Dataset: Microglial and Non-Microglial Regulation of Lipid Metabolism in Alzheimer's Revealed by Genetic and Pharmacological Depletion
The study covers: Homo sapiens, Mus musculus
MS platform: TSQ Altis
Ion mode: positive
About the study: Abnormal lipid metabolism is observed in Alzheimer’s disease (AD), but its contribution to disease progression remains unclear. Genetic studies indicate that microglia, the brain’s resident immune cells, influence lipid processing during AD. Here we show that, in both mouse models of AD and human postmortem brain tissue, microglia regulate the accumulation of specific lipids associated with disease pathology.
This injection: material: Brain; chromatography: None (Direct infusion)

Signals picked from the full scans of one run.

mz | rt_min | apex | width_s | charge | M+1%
915.0 | 0.07 | 2.5e5 | 5 | - | -
890.9 | 0.08 | 2.4e5 | 3 | - | -
555.8 | 0.08 | 2.6e5 | 3 | - | -
897.9 | 0.08 | 2.4e5 | 4 | - | -
623.8 | 0.08 | 1.8e5 | 2 | - | -
889.1 | 0.08 | 1.3e5 | 5 | - | -
877.1 | 0.09 | 2.4e5 | 4 | - | -
985.5 | 0.10 | 2.5e5 | 9 | - | -
995.7 | 0.10 | 1.9e5 | 6 | - | -
990.3 | 0.10 | 1.7e5 | 3 | - | -
988.6 | 0.11 | 2.4e5 | 6 | - | -
974.6 | 0.12 | 2.7e5 | 4 | - | -
627.9 | 0.12 | 2.6e5 | 3 | - | -
666.6 | 0.12 | 2.2e5 | 4 | - | -
907.1 | 0.12 | 1.7e5 | 3 | - | -
928.1 | 0.13 | 2.4e5 | 3 | - | -
867.7 | 0.13 | 2.3e5 | 5 | - | -
906.4 | 0.13 | 2.7e5 | 7 | - | -
978.9 | 0.13 | 2.5e5 | 24 | - | -
879.8 | 0.13 | 2.2e5 | 7 | - | -
885.3 | 0.14 | 2.6e5 | 3 | - | -
963.2 | 0.14 | 2.4e5 | 5 | - | -
577.9 | 0.15 | 2.6e5 | 4 | - | -
903.2 | 0.16 | 2.6e5 | 3 | - | -
720.9 | 0.17 | 2.5e5 | 5 | - | -
716.0 | 0.18 | 2.4e5 | 5 | - | -
999.5 | 0.18 | 2.0e5 | 10 | - | -
643.8 | 0.18 | 2.6e5 | 10 | - | -
872.3 | 0.19 | 2.7e5 | 7 | - | -
874.1 | 0.19 | 2.4e5 | 8 | - | -
968.0 | 0.19 | 2.4e5 | 4 | - | -
714.1 | 0.20 | 2.6e5 | 5 | - | -
998.3 | 0.20 | 1.8e5 | 5 | - | -
587.9 | 0.21 | 2.7e5 | 5 | - | -
974.0 | 0.21 | 2.3e5 | 4 | - | -
994.5 | 0.23 | 2.7e5 | 14 | - | -
893.3 | 0.23 | 2.6e5 | 7 | - | -
955.7 | 0.23 | 2.6e5 | 16 | - | -
991.7 | 0.23 | 2.4e5 | 12 | - | -
977.0 | 0.25 | 2.6e5 | 8 | - | -
